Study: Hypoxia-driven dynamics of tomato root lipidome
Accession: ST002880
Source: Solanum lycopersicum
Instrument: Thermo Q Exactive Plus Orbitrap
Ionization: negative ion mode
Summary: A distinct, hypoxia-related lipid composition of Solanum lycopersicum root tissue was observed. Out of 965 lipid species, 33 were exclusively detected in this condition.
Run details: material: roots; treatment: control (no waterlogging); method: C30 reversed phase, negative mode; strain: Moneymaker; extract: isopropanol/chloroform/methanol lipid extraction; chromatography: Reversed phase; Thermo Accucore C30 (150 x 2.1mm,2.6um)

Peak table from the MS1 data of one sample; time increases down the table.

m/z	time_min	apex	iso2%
597.189	26.40	3.7e5	-
643.179	26.40	9.5e4	-
722.667	26.42	7.9e5	-
271.016	26.42	3.0e5	-
583.137	26.42	1.8e5	-
112.980	26.42	1.5e5	-
280.898	26.45	3.9e5	-
294.950	26.45	2.1e5	-
180.972	26.48	5.3e5	-
154.973	26.48	3.5e5	-
195.024	26.48	2.6e5	-
261.914	26.48	2.4e5	-
146.922	26.48	2.3e5	-
264.935	26.48	1.8e5	-
241.856	26.48	1.6e5	-
243.853	26.48	1.6e5	-
183.897	26.48	1.3e5	-
246.852	26.48	1.2e5	-
341.857	26.48	1.1e5	-
251.885	26.48	1.1e5	-
174.828	26.48	1.0e5	-
167.833	26.48	9.8e4	-
173.868	26.48	9.1e4	-
329.902	26.48	7.9e4	-
129.878	26.48	7.8e4	-
239.060	26.50	1.5e5	-
260.916	26.50	1.1e5	-
165.040	26.50	8.7e4	-
195.991	26.56	9.3e4	-
913.714	26.58	6.6e5	-
901.714	26.61	2.0e5	-
709.571	26.61	1.4e5	-
132.899	26.61	1.1e5	-
180.883	26.61	7.5e4	-
194.853	26.61	7.4e4	-
335.856	26.64	1.1e5	-
724.488	26.64	8.0e4	-
598.191	26.67	1.6e5	-
782.725	26.67	7.8e4	-
146.922	26.72	1.9e5	-
927.730	26.77	7.3e5	20
901.714	26.77	1.5e5	-
748.616	26.77	8.9e4	-
178.887	26.80	8.7e4	-
583.136	26.83	1.2e5	-
643.179	26.88	8.9e4	-
271.016	26.91	2.8e5	-
112.981	26.91	1.5e5	-
653.545	26.91	1.1e5	-
163.889	26.91	8.7e4	-
116.920	26.93	7.7e5	-
261.134	26.93	1.3e5	-
144.897	26.93	1.1e5	-
293.049	26.96	1.1e5	-
264.935	27.04	1.4e5	-
190.859	27.04	1.2e5	-
129.878	27.04	8.1e4	-
163.839	27.07	3.4e5	-
165.836	27.07	3.3e5	-
146.922	27.07	2.1e5	-
313.079	27.10	1.1e5	-
112.946	27.15	1.3e5	-
929.746	27.23	4.5e5	-
112.981	27.23	1.6e5	-
251.885	27.23	8.4e4	-
167.833	27.29	1.1e5	-
192.856	27.29	8.7e4	-
212.845	27.31	1.1e5	-
112.998	27.31	1.0e5	-
194.883	27.31	9.6e4	-
597.189	27.34	3.5e5	-
157.900	27.34	1.8e5	-
929.745	27.37	5.0e5	17
112.980	27.39	1.5e5	-
271.016	27.42	4.2e5	-
146.923	27.48	1.9e5	-
930.749	27.53	2.1e5	-
239.060	27.53	1.9e5	-
313.079	27.53	1.4e5	-
112.946	27.61	1.4e5	-
212.845	27.77	1.2e5	-
943.761	27.83	8.1e5	17
112.980	27.88	1.7e5	-
250.847	27.91	1.8e5	-
113.024	27.94	9.2e4	-
248.849	27.99	3.4e5	-
239.060	27.99	1.9e5	-
112.981	27.99	1.8e5	-
146.922	27.99	1.4e5	-
923.792	28.02	5.7e5	-
193.879	28.02	3.9e5	-
190.880	28.02	3.3e5	-
164.888	28.02	2.6e5	-
246.852	28.02	2.6e5	-
198.880	28.02	2.6e5	-
195.879	28.02	2.4e5	-
162.887	28.02	1.9e5	-
112.980	28.02	1.9e5	-
243.853	28.02	1.6e5	-
158.889	28.02	1.3e5	-
313.079	28.02	1.2e5	-
143.898	28.02	1.2e5	-
160.888	28.02	1.1e5	-
165.040	28.02	9.0e4	-
192.878	28.04	2.0e5	-
146.922	28.07	1.3e5	-
112.998	28.07	8.2e4	-
983.792	28.10	4.4e5	-
201.076	28.15	1.1e5	-
319.873	28.18	2.0e5	-
241.856	28.21	2.6e5	-
212.845	28.21	1.1e5	-
280.898	28.23	5.0e5	-
294.950	28.23	2.9e5	-
113.023	28.26	2.6e5	-
937.808	28.26	1.0e5	-
997.808	28.34	2.4e5	-
129.975	28.40	1.1e5	-
985.807	28.42	2.4e5	-
172.829	28.45	3.8e5	-
159.029	28.45	7.7e4	-
188.887	28.48	6.7e5	-
162.892	28.48	6.2e5	-
196.878	28.48	6.1e5	-
187.888	28.48	6.0e5	-
184.889	28.48	5.8e5	-
117.935	28.48	5.3e5	-
159.893	28.48	4.5e5	-
160.892	28.48	4.4e5	-
194.878	28.48	4.3e5	-
156.894	28.48	4.1e5	-
192.890	28.48	4.0e5	-
189.888	28.48	3.8e5	-
193.879	28.48	3.8e5	-
161.893	28.48	2.7e5	-
198.880	28.48	2.6e5	-
158.892	28.48	2.5e5	-
195.879	28.48	2.0e5	-
192.878	28.48	2.0e5	-
320.060	28.48	1.8e5	-
161.889	28.48	1.7e5	-
293.049	28.48	1.7e5	-
239.060	28.48	1.6e5	-
174.828	28.48	1.5e5	-
146.897	28.48	1.4e5	-
158.889	28.48	1.3e5	-
313.079	28.48	1.3e5	-
166.981	28.48	1.2e5	-
163.889	28.48	1.1e5	-
165.040	28.48	1.1e5	-
166.890	28.48	1.0e5	-
161.885	28.48	8.6e4	-
178.888	28.48	8.3e4	-
140.899	28.48	8.3e4	-
427.285	28.48	8.0e4	-
112.981	28.50	1.9e5	-
112.945	28.50	1.6e5	-
127.036	28.50	1.1e5	-
248.949	28.50	8.6e4	-
250.965	28.53	1.8e5	-
248.834	28.53	8.5e4	-
146.922	28.58	9.7e4	-
934.882	28.64	7.6e4	-
965.840	28.67	1.3e5	-
193.034	28.75	8.2e4	-
112.946	28.83	1.3e5	-
168.835	28.85	5.0e5	-
186.887	28.85	3.7e5	-
162.887	28.85	1.6e5	-
146.897	28.85	1.3e5	-
248.974	28.85	1.3e5	-
286.027	28.85	1.2e5	-
195.024	28.88	8.2e5	-
979.855	28.88	6.5e5	-
552.202	28.88	5.1e5	-
190.880	28.88	2.8e5	-
113.023	28.88	2.4e5	-
144.027	28.88	2.2e5	-
174.828	28.88	1.9e5	-
314.097	28.88	1.3e5	-
407.169	28.88	1.3e5	-
962.912	29.04	7.6e4	-
112.998	29.10	9.3e4	-
258.876	29.13	1.4e5	-
146.922	29.15	9.2e4	-
128.034	29.18	8.9e4	-
976.887	29.18	7.9e4	-
256.875	29.21	1.1e5	-
288.865	29.23	4.7e5	-
289.866	29.23	3.1e5	-
248.971	29.23	1.0e5	-
234.924	29.23	9.9e4	-
287.866	29.26	4.7e5	-
112.981	29.32	1.6e5	-
284.867	29.34	4.3e5	-
286.865	29.40	2.6e5	-
290.866	29.42	6.9e5	-
292.868	29.42	2.9e5	-
113.024	29.50	8.2e4	-
214.846	29.59	4.9e5	-
174.860	29.59	3.5e5	-
178.858	29.59	3.2e5	-
176.858	29.59	2.2e5	-
112.980	29.59	1.6e5	-
211.846	29.59	1.4e5	-
179.856	29.61	8.3e4	-
182.856	29.69	1.5e5	-
181.856	29.69	8.1e4	-
138.018	29.75	3.8e5	-
216.848	29.83	2.1e5	-
255.822	29.83	1.8e5	-
112.980	29.83	1.6e5	-
252.877	29.83	1.0e5	-
112.998	29.83	7.9e4	-
214.851	29.86	5.7e5	-
257.819	29.86	2.3e5	-
213.847	29.86	2.0e5	-
179.859	29.86	1.8e5	-
259.816	29.86	1.1e5	-
500.202	29.88	9.4e4	-
313.239	29.91	2.1e5	-
129.018	29.94	2.7e5	-
182.861	29.94	2.1e5	-
208.848	29.97	7.7e5	-
180.859	29.97	4.5e5	-
177.859	29.97	3.2e5	-
255.876	29.99	1.0e5	-
180.855	30.02	1.1e5	-
211.850	30.05	5.2e5	-
112.998	30.05	9.3e4	-
386.209	30.05	7.5e4	-
112.980	30.10	1.5e5	-
112.981	30.13	1.4e5	-
112.946	30.21	1.2e5	-
146.965	30.24	1.9e5	-
196.854	30.29	7.6e4	-
299.919	30.37	3.9e5	-
112.945	30.37	1.3e5	-
112.998	30.37	8.7e4	-
170.943	30.40	2.8e5	-
397.163	30.48	8.1e4	-
172.940	30.51	1.1e5	-
113.024	30.53	9.3e4	-
201.801	30.56	5.5e5	-
160.841	30.56	2.2e5	-
264.934	30.64	4.7e5	-
183.834	30.64	3.3e5	-
293.049	30.64	7.6e4	-
193.815	30.72	2.8e5	-
162.838	30.72	1.9e5	-
361.187	30.72	1.1e5	-
112.980	30.75	1.7e5	-
112.945	30.75	1.5e5	-
212.845	30.75	1.1e5	-
112.998	30.75	8.3e4	-
200.805	30.78	7.6e4	-
359.190	30.83	3.3e5	-
232.986	30.91	2.8e5	-
225.061	30.97	1.8e5	-
132.922	30.99	5.3e5	-
218.817	31.02	2.4e5	-
112.980	31.02	1.7e5	-
257.857	31.02	1.2e5	-
360.193	31.07	9.0e4	-
273.827	31.10	6.4e5	-
395.166	31.10	1.0e5	-
275.824	31.13	5.8e5	-
220.814	31.13	2.4e5	-
113.024	31.21	1.4e5	-
160.841	31.26	1.7e5	-
223.046	31.29	1.5e5	-
112.998	31.29	8.5e4	-
467.447	31.29	7.4e4	-
277.821	31.32	1.9e5	-
158.892	31.32	7.5e4	-
415.224	31.37	7.8e5	-
100.932	31.40	4.2e5	-
222.811	31.40	9.2e4	-
309.207	31.45	9.3e4	-
295.182	31.45	8.8e4	-
112.981	31.64	2.0e5	-
416.228	31.69	2.2e5	-
311.169	31.72	7.5e4	-
132.922	31.75	6.1e5	-
113.023	31.80	2.6e5	-
112.946	31.80	1.1e5	-
112.945	31.88	1.8e5	-
158.892	31.88	8.5e4	-
181.973	31.91	8.3e4	-
111.007	32.02	8.3e4	-
100.932	32.10	5.0e5	-
367.907	32.15	1.4e5	-
165.018	32.15	1.0e5	-
158.892	32.18	8.2e4	-
100.932	32.24	5.3e5	-
121.028	32.29	3.4e5	-
112.998	32.32	8.2e4	-
112.980	32.37	2.5e5	-
112.944	32.37	1.6e5	-
158.892	32.40	9.2e4	-
138.018	32.42	5.1e5	-
112.997	32.42	9.8e4	-
247.119	32.48	8.5e4	-
112.981	32.56	2.6e5	-
112.998	32.64	8.6e4	-
113.023	32.77	3.1e5	-
177.040	32.80	7.5e4	-
132.922	32.83	7.2e5	-
158.892	32.86	9.7e4	-
100.932	32.88	5.5e5	-
368.962	32.88	1.2e5	-
163.112	32.88	8.1e4	-
137.034	32.88	7.6e4	-
271.228	32.99	2.0e5	-
132.922	33.02	7.7e5	-
112.980	33.02	2.9e5	-
112.998	33.02	7.9e4	-
113.023	33.07	3.2e5	-
112.944	33.15	2.1e5	-
179.055	33.21	7.9e4	-
113.023	33.23	3.4e5	-
353.212	33.26	2.9e5	-
132.922	33.31	7.1e5	-
459.291	33.31	8.5e4	-
100.932	33.40	5.9e5	-
207.836	33.42	2.1e5	-
271.016	33.45	8.3e5	-
194.082	33.45	3.7e5	-
112.945	33.48	2.5e5	-
527.874	33.48	7.5e4	-
112.980	33.50	3.0e5	-
113.023	33.53	3.5e5	-
483.196	33.53	7.5e4	-
242.082	33.56	1.0e5	-
112.946	33.58	2.4e5	-
158.892	33.58	1.1e5	-
384.263	33.61	3.3e5	-
239.067	33.67	1.4e5	-
112.998	33.69	1.1e5	-
341.240	33.75	1.7e5	-
113.023	33.83	3.3e5	-
152.034	33.85	1.8e5	-
112.980	33.94	2.9e5	-
158.892	33.96	1.0e5	-
100.932	34.04	5.2e5	-
112.997	34.04	8.7e4	-
129.018	34.07	2.7e5	-
113.023	34.10	3.6e5	-
112.981	34.23	2.3e5	-
112.980	34.26	2.7e5	-
112.946	34.39	2.6e5	-
112.980	34.42	3.2e5	-
113.023	34.45	3.5e5	-
158.892	34.45	1.1e5	-
112.945	34.56	2.7e5	-
205.839	34.56	1.9e5	-
132.922	34.58	6.7e5	-
112.980	34.64	3.1e5	-
113.024	34.66	2.5e5	-
112.946	34.69	2.5e5	-
112.998	34.77	9.7e4	-
113.023	34.80	3.6e5	-
384.935	34.85	6.2e5	-
112.980	34.88	3.2e5	-
112.946	34.88	2.3e5	-
113.024	34.88	2.2e5	-
112.998	34.93	7.8e4	-
158.892	35.02	1.1e5	-
100.932	35.07	5.0e5	-
113.023	35.23	3.6e5	-
112.997	35.26	8.5e4	-
139.003	35.34	1.5e5	-
132.922	35.37	6.0e5	-
112.980	35.37	3.4e5	-
112.946	35.47	2.8e5	-
100.932	35.50	4.9e5	-
112.980	35.56	3.3e5	-
407.169	35.64	2.1e5	-
113.023	35.66	3.8e5	-
132.922	35.69	5.6e5	-
112.997	35.72	7.9e4	-
520.910	35.80	1.4e5	-
209.833	35.83	7.6e4	-
158.892	35.85	1.2e5	-
103.039	35.88	2.6e5	-
112.991	35.99	1.0e5	-
354.216	36.04	8.4e4	-
132.922	36.10	5.8e5	-
112.980	36.10	3.4e5	-
112.981	36.10	2.5e5	-
207.139	36.20	3.2e5	-
112.945	36.23	2.8e5	-
152.995	36.26	9.1e4	-
100.932	36.37	4.2e5	-
112.997	36.39	8.1e4	-
112.980	36.42	3.2e5	-
158.892	36.45	1.2e5	-
112.988	36.53	3.3e5	-
132.922	36.61	5.4e5	-
100.932	36.64	4.6e5	-
